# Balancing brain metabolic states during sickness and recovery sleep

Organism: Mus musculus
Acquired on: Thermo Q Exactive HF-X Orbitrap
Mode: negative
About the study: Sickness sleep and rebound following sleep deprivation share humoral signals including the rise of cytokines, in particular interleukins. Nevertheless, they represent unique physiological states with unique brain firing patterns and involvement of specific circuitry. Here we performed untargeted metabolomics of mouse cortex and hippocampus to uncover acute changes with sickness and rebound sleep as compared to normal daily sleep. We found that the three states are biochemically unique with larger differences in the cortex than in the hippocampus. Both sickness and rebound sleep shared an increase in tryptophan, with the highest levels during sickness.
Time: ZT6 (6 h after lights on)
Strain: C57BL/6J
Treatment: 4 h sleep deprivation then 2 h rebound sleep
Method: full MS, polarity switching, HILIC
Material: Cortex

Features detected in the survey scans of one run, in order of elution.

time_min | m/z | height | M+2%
1.36 | 722.514 | 8.3e5 | -
1.36 | 738.509 | 7.6e5 | -
1.36 | 700.529 | 5.3e5 | -
1.36 | 608.321 | 4.3e5 | -
1.36 | 265.140 | 3.1e5 | -
1.38 | 347.210 | 4.0e6 | -
1.38 | 87.045 | 3.5e6 | -
1.38 | 73.029 | 2.0e6 | -
1.38 | 297.126 | 1.5e6 | -
1.38 | 742.540 | 6.3e5 | -
1.38 | 77.271 | 5.8e5 | -
1.38 | 635.291 | 4.5e5 | -
1.38 | 77.272 | 3.9e5 | -
1.38 | 256.101 | 3.2e5 | -
1.40 | 70.817 | 2.6e6 | -
1.40 | 165.041 | 1.8e6 | -
1.40 | 239.060 | 1.3e6 | -
1.40 | 711.423 | 1.2e6 | -
1.40 | 223.028 | 1.1e6 | -
1.40 | 653.302 | 4.8e5 | -
1.40 | 149.009 | 3.4e5 | -
1.42 | 284.257 | 6.7e5 | -
1.42 | 849.606 | 3.0e5 | -
1.44 | 283.305 | 2.3e6 | -
1.44 | 84.009 | 1.3e6 | -
1.44 | 313.079 | 5.5e5 | -
1.44 | 249.150 | 3.2e5 | -
1.45 | 311.295 | 2.3e6 | -
1.45 | 842.556 | 2.1e6 | -
1.45 | 255.227 | 1.3e6 | -
1.45 | 699.498 | 7.2e5 | -
1.45 | 339.327 | 7.1e5 | -
1.45 | 818.557 | 5.6e5 | -
1.45 | 673.482 | 5.4e5 | -
1.45 | 255.198 | 4.5e5 | -
1.45 | 459.008 | 4.0e5 | -
1.45 | 693.412 | 3.9e5 | -
1.45 | 255.222 | 3.2e5 | -
1.45 | 286.202 | 3.1e5 | -
1.45 | 166.051 | 3.0e5 | -
1.47 | 70.818 | 4.2e6 | -
1.47 | 401.291 | 2.4e6 | -
1.47 | 866.557 | 1.7e6 | -
1.47 | 205.160 | 1.4e6 | -
1.47 | 85.029 | 1.3e6 | -
1.47 | 71.068 | 9.5e5 | -
1.47 | 71.068 | 8.1e5 | -
1.47 | 568.268 | 6.9e5 | -
1.47 | 848.603 | 6.1e5 | -
1.47 | 282.289 | 5.8e5 | -
1.47 | 870.588 | 5.6e5 | -
1.47 | 282.241 | 5.3e5 | -
1.47 | 846.588 | 5.0e5 | -
1.47 | 186.113 | 4.9e5 | -
1.47 | 403.306 | 4.5e5 | -
1.47 | 795.559 | 4.4e5 | -
1.47 | 310.311 | 4.1e5 | -
1.47 | 417.322 | 3.9e5 | -
1.47 | 221.082 | 3.7e5 | -
1.47 | 892.572 | 3.6e5 | -
1.47 | 619.289 | 3.4e5 | -
1.47 | 694.416 | 3.3e5 | -
1.47 | 253.145 | 3.0e5 | -
1.47 | 114.936 | 3.0e5 | -
1.47 | 894.587 | 2.9e5 | -
1.49 | 182.964 | 3.5e6 | -
1.49 | 93.034 | 3.4e6 | -
1.49 | 457.187 | 8.4e5 | -
1.49 | 145.050 | 7.5e5 | -
1.49 | 285.126 | 6.9e5 | -
1.49 | 284.305 | 5.7e5 | -
1.49 | 189.092 | 5.1e5 | -
1.49 | 385.179 | 4.5e5 | -
1.49 | 371.280 | 4.2e5 | -
1.49 | 297.280 | 3.4e5 | -
1.51 | 283.255 | 4.0e6 | -
1.51 | 143.108 | 3.9e6 | -
1.51 | 133.066 | 2.7e6 | -
1.51 | 283.272 | 2.6e6 | -
1.51 | 269.249 | 2.0e6 | -
1.51 | 297.243 | 1.9e6 | -
1.51 | 344.281 | 1.0e6 | -
1.51 | 284.258 | 8.5e5 | -
1.51 | 219.103 | 7.6e5 | -
1.51 | 70.572 | 7.5e5 | -
1.51 | 329.269 | 7.4e5 | -
1.51 | 283.291 | 6.8e5 | -
1.51 | 419.257 | 4.7e5 | -
1.51 | 758.571 | 4.6e5 | -
1.51 | 299.278 | 4.4e5 | -
1.51 | 179.056 | 3.4e5 | -
1.51 | 191.071 | 3.0e5 | -
1.51 | 674.485 | 3.0e5 | -
1.53 | 296.259 | 3.0e6 | -
1.53 | 283.276 | 1.1e6 | -
1.53 | 299.259 | 1.0e6 | -
1.53 | 283.250 | 9.2e5 | -
1.53 | 97.029 | 8.8e5 | -
1.53 | 70.571 | 8.7e5 | -
1.53 | 792.541 | 7.9e5 | -
